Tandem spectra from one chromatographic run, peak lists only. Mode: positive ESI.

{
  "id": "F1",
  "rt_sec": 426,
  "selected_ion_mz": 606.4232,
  "productMz": [119.094, 149.181, 154.059, 181.121, 207.129, 211.013, 213.119, 217.199, 254.150, 262.140, 276.154, 283.262, 289.194, 291.213, 295.232, 305.179, 321.241, 333.321, 337.290, 351.158, 352.146, 374.338, 380.178, 389.266, 405.286, 426.966, 445.291, 524.775, 543.363, 583.864, 587.391, 591.514, 603.330, 603.422, 604.386, 604.433],
  "intensity": [162, 169, 162, 182, 162, 208, 159, 198, 169, 191, 198, 999, 175, 162, 402, 263, 182, 188, 175, 169, 162, 175, 165, 169, 162, 208, 175, 165, 224, 201, 211, 165, 519, 889, 331, 746]
}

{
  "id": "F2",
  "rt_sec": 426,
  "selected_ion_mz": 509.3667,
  "productMz": [96.087, 105.063, 110.137, 112.045, 113.093, 121.062, 131.097, 135.119, 143.083, 145.097, 149.103, 151.111, 161.130, 187.138, 193.121, 197.079, 233.225, 239.232, 249.118, 253.193, 257.240, 286.181, 286.244, 287.238, 293.299, 294.090, 301.170, 313.272, 314.272, 317.205, 325.148, 335.262, 355.093, 371.174, 425.308, 506.330],
  "intensity": [407, 400, 369, 331, 361, 392, 438, 346, 323, 323, 423, 369, 315, 323, 346, 999, 354, 692, 338, 361, 361, 354, 354, 361, 407, 323, 400, 561, 500, 354, 407, 438, 415, 369, 354, 646]
}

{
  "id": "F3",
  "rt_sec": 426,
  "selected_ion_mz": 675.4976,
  "productMz": [105.033, 124.997, 164.046, 171.114, 174.142, 184.074, 185.077, 243.113, 247.129, 275.124, 276.329, 289.176, 292.305, 317.169, 318.187, 319.173, 321.149, 333.177, 335.179, 349.203, 365.286, 375.209, 393.298, 395.270, 401.232, 419.210, 427.307, 455.352, 473.276, 533.329, 544.380, 590.304, 655.433, 671.435, 672.456, 673.454],
  "intensity": [382, 411, 375, 375, 426, 500, 433, 500, 683, 404, 375, 529, 389, 800, 382, 411, 375, 375, 441, 433, 389, 521, 404, 514, 492, 426, 382, 411, 448, 426, 551, 433, 389, 507, 485, 999]
}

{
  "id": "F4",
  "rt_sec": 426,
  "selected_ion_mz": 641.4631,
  "productMz": [74.052, 91.053, 97.101, 111.087, 125.135, 127.044, 149.137, 157.102, 159.115, 169.102, 175.165, 176.991, 184.091, 197.078, 233.177, 311.256, 313.902, 331.220, 342.282, 345.222, 423.522, 435.328, 437.339, 453.336, 455.349, 457.289, 591.482, 606.397, 606.896, 638.438, 638.551, 638.902, 638.940, 639.455, 639.522, 639.927],
  "intensity": [227, 223, 219, 231, 240, 244, 400, 231, 240, 219, 219, 219, 223, 743, 215, 223, 235, 223, 219, 335, 215, 215, 277, 227, 260, 244, 355, 454, 289, 537, 211, 219, 252, 999, 335, 215]
}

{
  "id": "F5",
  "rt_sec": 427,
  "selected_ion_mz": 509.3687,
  "productMz": [60.056, 93.030, 95.084, 109.099, 118.973, 141.070, 143.102, 157.085, 163.080, 171.114, 177.090, 177.129, 181.143, 185.145, 187.147, 190.061, 195.064, 197.077, 201.092, 203.125, 207.100, 210.976, 249.119, 253.104, 263.160, 313.275, 314.270, 327.228, 333.187, 371.259, 395.257, 413.250, 437.189, 445.184, 493.381, 506.415],
  "intensity": [235, 221, 217, 212, 298, 203, 194, 249, 235, 190, 244, 267, 203, 199, 217, 258, 221, 999, 203, 267, 199, 212, 226, 271, 253, 443, 203, 226, 217, 393, 212, 199, 203, 276, 199, 249]
}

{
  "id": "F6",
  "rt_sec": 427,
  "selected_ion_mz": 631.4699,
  "productMz": [126.031, 135.082, 145.102, 165.087, 169.087, 197.133, 214.131, 216.140, 219.167, 226.877, 227.135, 255.153, 313.190, 331.226, 333.165, 349.195, 351.222, 371.257, 375.199, 375.243, 447.298, 448.295, 451.698, 457.252, 472.770, 505.309, 533.396, 540.444, 587.336, 589.344, 591.428, 613.420, 628.414, 628.919, 629.404, 629.901],
  "intensity": [369, 347, 390, 595, 383, 347, 453, 369, 404, 354, 482, 383, 418, 369, 383, 361, 453, 411, 425, 369, 574, 531, 361, 390, 397, 630, 397, 375, 425, 489, 418, 439, 468, 538, 999, 531]
}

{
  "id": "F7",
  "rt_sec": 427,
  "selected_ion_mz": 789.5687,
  "productMz": [91.059, 101.062, 137.133, 142.076, 149.097, 173.095, 173.161, 175.110, 184.074, 207.097, 211.063, 258.179, 276.198, 333.169, 359.216, 417.357, 441.269, 450.448, 451.276, 465.319, 466.304, 499.282, 503.289, 507.283, 593.340, 634.411, 722.476, 746.311, 764.197, 769.048, 785.544, 786.045, 786.547, 787.070, 787.516, 787.525],
  "intensity": [346, 329, 295, 290, 312, 392, 301, 454, 607, 301, 318, 381, 290, 505, 312, 318, 307, 335, 409, 307, 568, 290, 448, 420, 290, 290, 318, 341, 312, 301, 607, 999, 528, 301, 403, 443]
}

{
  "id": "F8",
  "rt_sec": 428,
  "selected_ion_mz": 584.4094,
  "productMz": [113.062, 135.118, 143.088, 150.089, 161.091, 161.128, 183.131, 193.124, 196.828, 206.180, 227.182, 246.180, 256.138, 261.145, 265.110, 282.098, 286.241, 292.224, 301.140, 302.079, 315.166, 317.175, 319.252, 355.168, 397.367, 407.351, 409.247, 421.307, 436.291, 529.337, 545.348, 565.457, 577.315, 581.401, 582.364, 582.404],
  "intensity": [267, 267, 282, 282, 272, 298, 513, 298, 314, 256, 298, 261, 324, 424, 303, 261, 298, 288, 267, 267, 261, 444, 256, 256, 261, 272, 293, 303, 267, 288, 272, 261, 314, 999, 340, 513]
}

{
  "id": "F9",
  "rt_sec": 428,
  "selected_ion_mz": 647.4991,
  "productMz": [88.058, 107.079, 134.081, 153.127, 182.188, 189.097, 197.122, 203.147, 207.132, 217.115, 226.143, 227.128, 230.947, 250.126, 287.147, 289.139, 292.149, 306.171, 322.294, 325.206, 325.271, 346.220, 375.262, 382.244, 414.834, 426.790, 434.466, 477.304, 499.358, 529.349, 529.449, 531.347, 586.462, 643.444, 644.460, 645.422],
  "intensity": [280, 274, 274, 268, 325, 297, 285, 422, 297, 360, 320, 314, 342, 297, 320, 354, 331, 320, 302, 285, 285, 285, 302, 280, 285, 314, 274, 285, 285, 302, 285, 302, 291, 485, 348, 999]
}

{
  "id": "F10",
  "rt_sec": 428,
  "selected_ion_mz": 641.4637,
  "productMz": [91.122, 109.119, 125.095, 127.109, 138.035, 149.101, 153.132, 188.152, 190.777, 197.078, 225.152, 256.202, 284.156, 291.185, 313.263, 314.279, 331.161, 337.239, 340.218, 385.185, 429.316, 437.353, 440.860, 455.358, 485.283, 508.378, 529.268, 554.982, 573.022, 598.461, 606.387, 606.880, 623.418, 638.440, 639.446, 639.728],
  "intensity": [149, 158, 166, 169, 146, 327, 158, 149, 166, 226, 155, 149, 172, 166, 163, 160, 160, 158, 175, 146, 169, 238, 155, 206, 180, 146, 146, 163, 166, 175, 195, 246, 215, 412, 999, 158]
}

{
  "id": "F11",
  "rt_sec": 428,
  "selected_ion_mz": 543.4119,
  "productMz": [105.070, 109.106, 109.989, 119.081, 133.115, 149.081, 151.118, 159.112, 171.115, 173.132, 177.126, 179.112, 179.146, 191.178, 219.097, 221.245, 233.117, 233.198, 255.121, 256.268, 287.145, 288.140, 313.283, 314.286, 347.219, 348.259, 351.151, 359.242, 378.342, 387.408, 416.143, 433.090, 504.307, 540.356, 540.859, 541.375],
  "intensity": [559, 535, 571, 595, 559, 595, 595, 999, 523, 607, 547, 559, 535, 750, 619, 678, 583, 523, 619, 619, 869, 547, 559, 535, 571, 857, 571, 595, 559, 631, 559, 631, 726, 940, 607, 535]
}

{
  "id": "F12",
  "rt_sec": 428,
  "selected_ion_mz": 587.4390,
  "productMz": [45.055, 95.085, 110.064, 129.074, 159.115, 163.114, 169.056, 191.102, 191.159, 204.078, 228.079, 233.119, 261.141, 261.150, 301.212, 305.222, 311.238, 313.281, 315.152, 317.189, 329.148, 331.173, 332.994, 334.211, 335.226, 358.229, 397.311, 405.222, 425.349, 427.340, 459.353, 522.332, 529.352, 584.376, 584.876, 585.384],
  "intensity": [270, 357, 232, 191, 270, 199, 245, 199, 203, 228, 245, 261, 377, 253, 352, 195, 199, 224, 357, 203, 203, 216, 195, 220, 224, 195, 203, 232, 207, 195, 191, 199, 245, 999, 767, 883]
}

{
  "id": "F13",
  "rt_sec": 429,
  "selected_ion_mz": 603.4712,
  "productMz": [86.100, 95.084, 136.993, 147.117, 152.085, 164.120, 173.129, 176.146, 201.128, 228.142, 230.198, 237.166, 246.148, 274.096, 274.140, 292.155, 292.203, 303.165, 310.168, 313.286, 345.203, 349.163, 369.186, 370.194, 371.213, 378.311, 430.217, 487.282, 489.286, 491.324, 535.347, 543.354, 601.403, 601.431, 601.856, 601.924],
  "intensity": [370, 294, 335, 312, 347, 382, 358, 306, 529, 494, 400, 294, 476, 300, 758, 476, 306, 300, 306, 288, 288, 582, 441, 352, 288, 300, 394, 329, 312, 288, 288, 365, 999, 611, 341, 341]
}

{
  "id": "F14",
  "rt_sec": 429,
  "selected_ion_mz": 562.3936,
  "productMz": [44.987, 83.954, 121.097, 122.060, 137.094, 157.941, 202.176, 207.142, 208.140, 209.117, 215.042, 221.162, 234.186, 259.164, 261.149, 262.149, 263.162, 279.077, 283.263, 313.279, 333.201, 359.221, 410.362, 449.304, 457.225, 501.417, 505.066, 519.299, 559.309, 559.416, 559.545, 560.419, 560.561, 560.688],
  "intensity": [57, 59, 53, 51, 53, 55, 52, 120, 52, 60, 51, 57, 55, 69, 119, 72, 63, 68, 80, 59, 91, 56, 58, 59, 51, 60, 61, 51, 58, 999, 51, 699, 57, 67]
}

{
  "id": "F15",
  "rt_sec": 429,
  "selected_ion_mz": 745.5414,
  "productMz": [107.085, 135.056, 138.056, 139.072, 158.987, 165.092, 184.065, 185.063, 191.104, 202.069, 243.144, 249.128, 258.943, 279.097, 321.152, 357.183, 375.196, 401.222, 410.269, 431.294, 463.248, 469.358, 489.312, 533.377, 541.391, 547.432, 603.329, 627.631, 675.468, 681.496, 709.471, 712.955, 741.488, 742.461, 743.434, 743.496],
  "intensity": [561, 571, 504, 571, 523, 533, 476, 495, 533, 542, 514, 561, 552, 571, 561, 485, 571, 761, 485, 657, 504, 552, 504, 485, 533, 542, 485, 600, 485, 552, 495, 495, 485, 657, 609, 999]
}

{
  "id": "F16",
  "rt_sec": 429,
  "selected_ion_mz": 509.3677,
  "productMz": [107.085, 109.101, 111.076, 117.962, 120.086, 143.091, 147.122, 185.142, 193.138, 195.072, 197.078, 211.132, 217.120, 229.107, 231.139, 235.127, 253.100, 276.035, 285.172, 289.172, 290.798, 308.308, 313.274, 313.322, 314.279, 335.250, 348.280, 351.270, 379.252, 383.217, 444.877, 445.489, 459.763, 493.359, 507.323, 507.363],
  "intensity": [319, 198, 189, 202, 189, 237, 211, 215, 194, 198, 999, 189, 189, 189, 189, 211, 642, 185, 237, 241, 189, 215, 521, 202, 185, 297, 194, 194, 198, 198, 189, 185, 185, 211, 267, 612]
}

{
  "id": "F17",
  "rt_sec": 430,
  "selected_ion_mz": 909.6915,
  "productMz": [80.998, 119.090, 169.105, 183.100, 224.123, 247.057, 253.112, 267.115, 273.132, 295.124, 335.198, 359.216, 423.341, 432.290, 451.317, 459.277, 461.278, 467.343, 481.350, 497.284, 509.340, 510.353, 520.329, 541.382, 548.349, 618.478, 646.311, 681.919, 773.432, 784.916, 869.555, 905.596, 906.627, 907.542, 907.554, 907.599],
  "intensity": [300, 338, 328, 300, 300, 338, 421, 404, 295, 317, 322, 519, 295, 322, 393, 300, 289, 475, 432, 295, 557, 360, 338, 300, 338, 322, 328, 306, 541, 333, 311, 426, 442, 633, 322, 999]
}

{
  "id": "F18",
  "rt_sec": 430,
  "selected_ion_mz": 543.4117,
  "productMz": [147.085, 149.098, 151.074, 151.106, 167.111, 173.024, 175.150, 199.123, 205.196, 207.066, 223.101, 233.112, 235.130, 247.132, 266.141, 269.232, 289.169, 307.252, 311.142, 311.296, 313.273, 335.252, 353.266, 390.263, 427.365, 483.352, 525.404, 530.673, 539.301, 540.359, 540.851, 541.362, 541.460, 541.539, 541.836, 541.881],
  "intensity": [296, 273, 296, 268, 346, 268, 301, 262, 301, 273, 279, 340, 313, 346, 262, 262, 273, 296, 285, 307, 346, 435, 279, 290, 268, 318, 268, 279, 307, 692, 999, 849, 290, 290, 307, 307]
}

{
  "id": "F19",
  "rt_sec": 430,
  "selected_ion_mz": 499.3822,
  "productMz": [46.921, 64.915, 105.071, 107.081, 109.102, 149.106, 157.891, 163.120, 174.135, 189.163, 190.099, 197.149, 205.187, 217.190, 243.118, 244.125, 249.140, 257.732, 265.023, 297.269, 304.308, 307.226, 321.310, 345.147, 345.228, 359.213, 397.295, 400.114, 409.283, 419.781, 433.284, 450.388, 465.341, 479.369, 496.358, 497.357],
  "intensity": [324, 285, 246, 279, 246, 251, 240, 240, 257, 419, 251, 246, 273, 279, 273, 296, 246, 251, 301, 251, 285, 290, 257, 279, 441, 301, 357, 273, 313, 251, 273, 246, 279, 268, 307, 999]
}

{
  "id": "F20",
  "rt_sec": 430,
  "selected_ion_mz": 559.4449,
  "productMz": [80.952, 138.143, 148.170, 149.062, 175.084, 177.129, 199.142, 201.176, 202.165, 207.126, 219.059, 223.127, 227.872, 233.109, 239.240, 249.110, 262.153, 277.160, 290.150, 291.123, 292.084, 301.211, 302.214, 347.250, 349.269, 371.270, 389.222, 401.266, 409.299, 496.738, 556.142, 556.381, 557.366, 557.547, 557.804],
  "intensity": [90, 114, 92, 92, 92, 95, 83, 85, 92, 102, 131, 102, 82, 109, 83, 83, 104, 80, 82, 92, 85, 999, 163, 111, 112, 80, 99, 83, 82, 82, 89, 111, 308, 92, 80]
}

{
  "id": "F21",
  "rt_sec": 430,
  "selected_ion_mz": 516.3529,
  "productMz": [70.959, 96.088, 122.060, 122.076, 133.991, 143.092, 147.115, 174.131, 175.111, 178.133, 199.149, 202.123, 203.122, 217.168, 220.135, 221.126, 224.999, 232.182, 239.236, 248.128, 257.245, 258.250, 266.138, 344.180, 356.256, 395.236, 397.273, 405.215, 447.291, 447.321, 455.326, 456.309, 477.320, 496.344, 513.356, 514.350],
  "intensity": [305, 344, 293, 288, 316, 305, 440, 508, 457, 344, 333, 999, 372, 293, 435, 367, 293, 344, 361, 920, 858, 372, 570, 429, 327, 305, 480, 621, 412, 327, 412, 863, 356, 350, 542, 627]
}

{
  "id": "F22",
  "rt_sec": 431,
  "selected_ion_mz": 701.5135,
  "productMz": [97.101, 117.908, 137.058, 149.132, 150.105, 150.127, 152.109, 164.112, 203.189, 215.138, 230.065, 249.104, 261.149, 279.120, 284.202, 291.198, 301.217, 307.132, 371.213, 379.221, 389.266, 401.231, 405.270, 413.324, 451.279, 463.269, 463.313, 491.240, 511.302, 533.363, 597.288, 631.410, 656.475, 697.485, 698.474, 699.461],
  "intensity": [327, 350, 350, 339, 345, 380, 327, 333, 345, 380, 350, 578, 339, 368, 409, 409, 596, 333, 362, 409, 368, 385, 380, 333, 339, 339, 345, 415, 374, 427, 333, 403, 362, 438, 730, 999]
}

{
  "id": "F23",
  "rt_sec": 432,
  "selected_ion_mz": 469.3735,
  "productMz": [95.088, 109.100, 115.047, 121.073, 142.090, 143.071, 145.104, 155.102, 157.090, 163.009, 164.110, 167.068, 177.161, 179.098, 184.099, 184.139, 191.174, 193.118, 201.190, 214.121, 231.062, 273.169, 301.215, 326.153, 329.177, 356.800, 365.187, 387.295, 401.304, 451.321, 452.310, 466.320, 466.817, 467.323, 467.393],
  "intensity": [188, 180, 188, 161, 165, 203, 176, 168, 191, 172, 180, 184, 168, 161, 191, 176, 203, 184, 168, 260, 176, 176, 161, 191, 191, 161, 195, 180, 214, 199, 161, 961, 999, 272, 199]
}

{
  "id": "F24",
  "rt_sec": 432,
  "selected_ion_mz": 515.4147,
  "productMz": [51.919, 99.995, 109.985, 125.097, 132.087, 133.106, 145.098, 151.145, 157.087, 162.996, 174.122, 176.870, 199.145, 200.784, 203.170, 220.130, 221.082, 237.196, 245.145, 248.124, 249.030, 257.249, 267.177, 313.218, 319.223, 326.283, 333.234, 334.396, 356.736, 369.326, 401.336, 453.326, 453.377, 495.353, 513.354, 513.440],
  "intensity": [349, 375, 389, 362, 329, 671, 483, 355, 308, 342, 362, 329, 329, 308, 315, 308, 315, 308, 389, 335, 342, 449, 322, 315, 832, 315, 362, 322, 315, 402, 429, 308, 375, 322, 999, 335]
}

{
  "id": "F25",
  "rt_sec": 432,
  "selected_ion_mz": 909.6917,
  "productMz": [563.378, 907.571, 907.641],
  "intensity": [745, 864, 999]
}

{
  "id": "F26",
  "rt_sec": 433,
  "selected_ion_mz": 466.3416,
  "productMz": [123.910, 143.993, 147.111, 151.106, 153.105, 161.135, 164.964, 165.164, 211.128, 215.123, 223.091, 230.144, 231.258, 257.151, 293.220, 300.067, 341.933, 383.313, 395.283, 406.327, 407.332, 414.878, 423.329, 428.216, 463.336, 463.797, 464.302, 464.335],
  "intensity": [335, 294, 349, 383, 363, 541, 363, 328, 301, 404, 342, 315, 349, 301, 363, 369, 369, 780, 431, 322, 541, 328, 356, 308, 999, 308, 369, 493]
}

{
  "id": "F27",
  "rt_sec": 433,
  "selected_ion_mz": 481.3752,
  "productMz": [86.089, 99.043, 109.098, 117.932, 147.119, 153.060, 173.131, 179.109, 197.079, 201.165, 203.135, 218.153, 222.136, 225.130, 233.149, 239.160, 244.143, 254.165, 269.046, 298.082, 311.093, 322.082, 324.163, 329.234, 333.248, 375.778, 411.321, 421.306, 437.300, 441.218, 460.360, 464.050, 464.376, 465.360, 478.319, 479.337],
  "intensity": [886, 644, 676, 741, 660, 676, 757, 580, 966, 612, 709, 741, 564, 628, 676, 644, 580, 999, 709, 580, 580, 676, 821, 644, 660, 628, 580, 676, 644, 596, 612, 596, 806, 741, 628, 806]
}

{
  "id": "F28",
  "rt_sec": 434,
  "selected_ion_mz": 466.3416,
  "productMz": [109.107, 113.102, 128.111, 153.053, 156.985, 163.143, 170.029, 175.115, 175.149, 177.081, 191.183, 199.146, 205.093, 212.141, 227.203, 239.243, 251.195, 265.185, 313.276, 354.257, 371.868, 391.765, 400.297, 405.308, 407.329, 408.310, 427.356, 438.378, 451.319, 463.332, 464.330],
  "intensity": [325, 426, 341, 372, 341, 333, 410, 395, 333, 356, 426, 333, 333, 403, 349, 387, 395, 434, 395, 364, 395, 333, 333, 643, 673, 372, 372, 379, 472, 999, 542]
}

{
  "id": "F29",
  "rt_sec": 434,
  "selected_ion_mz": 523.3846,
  "productMz": [57.970, 95.087, 102.064, 105.876, 111.082, 119.080, 123.121, 135.051, 143.082, 147.114, 156.069, 157.067, 163.146, 175.144, 185.155, 209.077, 209.117, 210.081, 211.094, 212.096, 213.102, 221.233, 225.077, 227.178, 265.099, 267.120, 268.130, 274.125, 313.272, 314.281, 315.296, 337.227, 338.276, 407.254, 503.337, 521.343],
  "intensity": [104, 91, 115, 111, 96, 155, 102, 104, 157, 104, 108, 94, 100, 110, 94, 716, 98, 140, 829, 280, 127, 113, 162, 98, 110, 451, 210, 110, 427, 136, 111, 93, 91, 91, 106, 999]
}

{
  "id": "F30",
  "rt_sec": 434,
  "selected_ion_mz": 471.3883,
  "productMz": [105.067, 120.088, 124.074, 131.138, 135.001, 135.111, 142.052, 143.895, 150.003, 172.115, 183.013, 197.012, 214.171, 215.132, 225.154, 232.127, 237.181, 265.107, 267.173, 276.207, 284.055, 315.174, 319.219, 362.210, 385.328, 393.818, 408.338, 425.217, 435.340, 439.382, 453.381, 467.663, 469.358],
  "intensity": [493, 671, 507, 671, 534, 643, 726, 616, 561, 671, 616, 561, 589, 561, 547, 712, 507, 507, 589, 575, 712, 534, 589, 602, 493, 534, 643, 575, 643, 602, 575, 589, 999]
}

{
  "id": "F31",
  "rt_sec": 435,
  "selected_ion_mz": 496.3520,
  "productMz": [97.101, 100.898, 105.069, 111.116, 123.081, 124.082, 125.095, 131.088, 133.067, 133.094, 155.070, 171.097, 177.121, 189.168, 193.160, 195.906, 201.247, 227.062, 245.139, 247.141, 293.162, 313.270, 328.225, 335.218, 343.298, 355.235, 379.258, 383.258, 395.277, 398.302, 427.342, 450.447, 481.358, 490.051, 493.339, 494.352],
  "intensity": [396, 329, 317, 280, 286, 329, 317, 305, 353, 335, 299, 293, 378, 280, 280, 323, 299, 286, 286, 347, 305, 293, 299, 293, 286, 323, 299, 311, 408, 299, 341, 341, 329, 323, 999, 652]
}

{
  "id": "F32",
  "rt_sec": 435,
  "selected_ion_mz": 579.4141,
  "productMz": [110.104, 121.062, 121.099, 146.103, 161.097, 197.132, 199.128, 207.091, 213.020, 267.117, 268.128, 268.163, 305.211, 306.170, 313.273, 323.142, 323.182, 324.158, 327.217, 333.204, 335.218, 337.235, 340.203, 387.275, 397.227, 423.231, 485.374, 489.378, 493.360, 519.418, 561.370, 561.601, 571.679, 577.370, 577.405, 577.473],
  "intensity": [148, 135, 124, 119, 130, 161, 156, 122, 122, 999, 177, 148, 130, 124, 137, 550, 180, 214, 185, 140, 122, 132, 122, 132, 143, 164, 119, 151, 132, 135, 119, 140, 137, 589, 436, 209]
}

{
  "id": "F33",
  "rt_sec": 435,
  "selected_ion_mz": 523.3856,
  "productMz": [95.087, 97.106, 103.077, 107.002, 119.088, 121.104, 125.097, 131.083, 133.099, 149.098, 161.097, 161.135, 171.128, 190.980, 203.218, 209.077, 210.083, 211.093, 212.098, 214.107, 217.158, 225.157, 237.202, 253.196, 265.101, 267.119, 268.112, 299.149, 313.270, 314.276, 324.238, 335.339, 418.206, 446.329, 485.286, 521.343],
  "intensity": [73, 76, 66, 69, 63, 59, 68, 59, 115, 79, 85, 73, 104, 68, 62, 293, 110, 999, 92, 70, 77, 59, 73, 66, 95, 264, 76, 61, 530, 115, 59, 69, 70, 72, 74, 589]
}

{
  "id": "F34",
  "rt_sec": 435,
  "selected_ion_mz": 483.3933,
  "productMz": [50.081, 94.078, 95.078, 110.102, 111.083, 123.119, 130.081, 135.077, 136.117, 140.151, 142.121, 149.130, 153.090, 158.984, 161.130, 163.098, 171.102, 183.061, 191.106, 195.105, 197.124, 213.179, 217.129, 219.208, 227.119, 239.252, 273.185, 283.194, 341.209, 341.293, 347.352, 421.297, 453.038, 469.329, 480.320, 481.359],
  "intensity": [86, 88, 84, 79, 75, 74, 84, 77, 77, 74, 99, 75, 104, 86, 79, 70, 212, 75, 79, 70, 72, 88, 129, 108, 72, 90, 79, 82, 75, 79, 79, 81, 79, 75, 108, 999]
}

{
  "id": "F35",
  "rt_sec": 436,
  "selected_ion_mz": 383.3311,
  "productMz": [80.873, 88.871, 95.086, 97.066, 107.091, 110.104, 110.976, 119.085, 122.064, 123.112, 130.079, 132.995, 133.098, 137.979, 141.070, 142.982, 146.071, 158.970, 159.105, 161.133, 163.098, 163.145, 173.129, 175.155, 175.813, 183.010, 184.985, 186.983, 187.002, 189.165, 197.021, 213.156, 217.205, 217.231, 251.175, 307.139],
  "intensity": [382, 490, 402, 402, 431, 558, 421, 999, 441, 382, 490, 451, 568, 411, 490, 392, 402, 460, 392, 470, 421, 509, 538, 538, 421, 500, 421, 490, 705, 490, 529, 402, 392, 529, 411, 480]
}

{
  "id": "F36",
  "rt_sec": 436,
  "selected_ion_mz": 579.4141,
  "productMz": [95.090, 109.032, 121.066, 121.099, 135.047, 155.136, 191.142, 211.095, 215.179, 220.789, 222.139, 253.117, 262.105, 267.119, 275.257, 278.339, 307.188, 313.279, 323.143, 323.190, 324.142, 336.188, 345.287, 368.329, 375.231, 381.163, 397.275, 412.370, 434.287, 458.336, 489.343, 502.383, 545.332, 561.946, 563.401, 577.402],
  "intensity": [142, 139, 139, 131, 150, 131, 174, 142, 198, 155, 134, 147, 131, 999, 134, 158, 155, 193, 295, 134, 244, 137, 134, 161, 137, 163, 139, 158, 150, 145, 129, 137, 163, 131, 129, 855]
}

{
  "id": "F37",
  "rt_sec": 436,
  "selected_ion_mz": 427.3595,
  "productMz": [83.086, 91.055, 95.084, 96.050, 98.096, 105.068, 107.083, 110.097, 120.090, 132.089, 133.101, 143.087, 145.102, 145.958, 149.137, 156.144, 157.099, 160.115, 162.846, 163.159, 171.123, 176.151, 196.126, 220.096, 226.164, 229.190, 265.004, 287.143, 311.254, 312.297, 345.321, 367.334, 377.314, 384.370, 421.192, 424.353],
  "intensity": [424, 566, 424, 443, 980, 434, 453, 914, 434, 547, 999, 443, 443, 424, 471, 424, 434, 481, 453, 471, 462, 518, 471, 490, 566, 547, 415, 415, 471, 453, 462, 471, 424, 443, 556, 453]
}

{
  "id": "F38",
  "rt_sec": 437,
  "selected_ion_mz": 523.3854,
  "productMz": [93.068, 108.087, 111.041, 119.081, 131.081, 147.116, 161.835, 168.973, 171.001, 189.160, 209.077, 209.217, 210.078, 211.094, 212.098, 216.766, 225.994, 239.240, 242.747, 243.117, 245.134, 257.247, 265.103, 267.123, 268.128, 292.312, 313.272, 314.275, 314.319, 315.273, 333.038, 335.253, 337.279, 455.123, 521.344, 521.769],
  "intensity": [23, 38, 22, 25, 29, 25, 26, 25, 25, 24, 214, 24, 81, 338, 37, 25, 25, 36, 25, 31, 34, 41, 49, 169, 34, 24, 316, 85, 22, 33, 22, 39, 40, 23, 999, 23]
}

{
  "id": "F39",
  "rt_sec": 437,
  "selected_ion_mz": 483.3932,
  "productMz": [95.084, 97.064, 101.897, 107.082, 109.102, 120.088, 121.069, 125.095, 133.094, 135.116, 142.933, 171.103, 173.079, 184.171, 219.745, 224.099, 227.127, 240.179, 264.179, 286.318, 339.353, 345.188, 380.927, 398.314, 406.007, 430.437, 439.195, 442.368, 446.535, 453.301, 459.320, 464.363, 474.865, 477.651, 480.297, 481.352],
  "intensity": [82, 88, 80, 94, 84, 86, 109, 138, 92, 101, 78, 202, 78, 90, 99, 97, 306, 95, 101, 80, 99, 95, 86, 92, 86, 92, 95, 82, 88, 90, 86, 80, 82, 105, 86, 999]
}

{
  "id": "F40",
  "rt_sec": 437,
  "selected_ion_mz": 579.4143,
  "productMz": [93.066, 123.081, 146.093, 173.090, 183.102, 203.104, 211.094, 213.168, 215.138, 228.064, 235.094, 237.129, 239.176, 265.103, 267.118, 269.983, 278.194, 295.157, 308.136, 309.122, 323.158, 323.184, 339.199, 345.258, 347.182, 371.416, 405.270, 461.321, 521.392, 533.747, 537.345, 545.349, 560.433, 576.372, 576.414, 577.385],
  "intensity": [223, 223, 272, 232, 252, 302, 242, 381, 198, 198, 262, 316, 213, 504, 519, 232, 247, 302, 208, 307, 252, 227, 203, 227, 247, 227, 213, 218, 223, 227, 208, 218, 242, 336, 326, 999]
}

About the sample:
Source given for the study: LapTop
Mass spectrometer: maXis
Study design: 47 runs from 96-well plate positions, measured on a maXis instrument.
Study: LapTop v2
